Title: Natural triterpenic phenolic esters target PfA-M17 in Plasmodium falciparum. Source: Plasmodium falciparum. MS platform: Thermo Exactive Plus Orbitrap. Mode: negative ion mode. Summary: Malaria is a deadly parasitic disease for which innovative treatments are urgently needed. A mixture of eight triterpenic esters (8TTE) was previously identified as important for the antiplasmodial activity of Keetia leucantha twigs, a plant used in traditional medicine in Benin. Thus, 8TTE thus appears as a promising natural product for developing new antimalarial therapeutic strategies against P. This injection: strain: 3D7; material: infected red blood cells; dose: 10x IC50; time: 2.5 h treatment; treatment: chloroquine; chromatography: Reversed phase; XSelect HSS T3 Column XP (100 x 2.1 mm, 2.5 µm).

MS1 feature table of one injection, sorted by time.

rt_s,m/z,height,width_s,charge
816,142.086,1.2e6,23,1
816,272.149,5.1e5,16,-
817,260.149,1.8e6,36,1
817,256.190,1.3e6,19,-
817,172.133,1.2e6,16,1
817,212.128,1.1e6,16,1
817,182.117,7.8e5,18,-
817,199.006,5.0e5,6,-
818,141.016,2.9e6,3,-
819,155.071,1.1e6,15,1
819,145.013,5.7e5,6,-
819,164.071,3.6e5,11,-
820,165.102,3.7e5,11,-
821,127.076,7.0e5,21,-
821,186.113,5.5e5,79,1
822,196.937,1.4e6,17,-
822,136.076,1.3e6,7,1
822,161.045,9.0e5,6,1
822,256.958,4.2e5,14,-
822,208.133,3.5e5,25,-
822,145.050,1.7e6,3,1
822,548.864,8.8e5,99,-
822,125.060,3.6e5,21,-
823,724.827,4.1e5,50,-
823,189.076,1.1e6,10,-
823,274.881,3.4e5,14,-
823,187.024,3.2e5,5,-
825,357.908,5.3e5,9,-
826,174.892,1.5e6,7,-
826,174.972,1.5e6,3,-
826,350.965,5.2e5,5,-
826,350.738,5.2e5,7,-
826,350.936,4.6e5,8,-
826,158.949,4.5e5,3,-
826,801.817,3.1e5,5,-
826,127.585,2.4e6,5,-
826,174.626,6.9e5,6,-
826,199.956,4.8e5,15,-
826,175.208,3.9e5,3,-
826,615.365,3.3e5,8,-
827,827.371,1.4e6,7,1
827,534.867,9.2e5,9,-
827,915.352,8.8e5,9,1
827,943.382,5.8e5,7,1
827,358.904,2.5e6,9,-
827,200.952,1.7e6,16,-
827,966.789,1.2e6,6,1
827,651.408,7.3e5,8,-
827,791.328,6.8e5,6,2
827,214.967,5.3e5,12,-
827,855.401,5.2e5,6,1
827,158.949,5.2e5,7,-
827,879.309,5.0e5,5,2
827,141.091,4.1e5,7,-
828,160.024,9.4e5,10,-
828,703.347,9.3e5,6,-
828,739.389,1.4e6,8,1
828,158.118,9.5e5,2,-
829,127.585,2.5e6,7,-
829,174.960,2.0e6,9,-
829,174.939,1.3e6,3,-
829,350.870,4.2e5,5,-
829,157.948,4.4e5,10,-
829,767.420,3.8e5,3,-
830,175.019,1.3e6,10,-
830,174.965,5.2e5,3,-
831,129.055,6.4e5,9,-
831,174.980,6.0e5,3,-
831,143.070,1.8e6,11,-
831,174.893,1.0e6,3,-
832,131.071,2.1e6,3,-
832,147.029,5.2e5,8,-
832,526.865,4.6e5,5,-
832,174.626,4.4e5,3,-
833,136.076,1.0e6,9,-
833,156.102,5.2e5,7,-
833,174.927,3.6e5,11,-
833,131.071,2.6e6,3,-
833,159.065,2.3e6,4,1
833,174.939,9.6e5,6,-
833,174.975,5.1e5,11,-
833,174.934,3.2e5,14,-
834,232.154,3.2e6,6,-
834,218.138,3.1e6,7,-
834,131.071,2.9e6,4,-
834,191.019,1.2e6,5,-
835,174.940,6.6e5,2,-
835,204.998,5.3e5,6,-
835,160.024,5.0e5,8,-
835,227.175,7.8e5,10,1
837,218.138,3.8e6,7,-
837,191.019,1.5e6,5,-
837,111.008,6.3e5,2,-
837,174.972,5.8e5,8,-
838,713.836,3.7e5,17,1
839,115.039,8.6e5,9,-
839,272.149,3.2e5,60,-
840,111.008,1.8e6,3,1
840,176.959,2.5e6,2,-
840,205.034,9.0e5,7,1
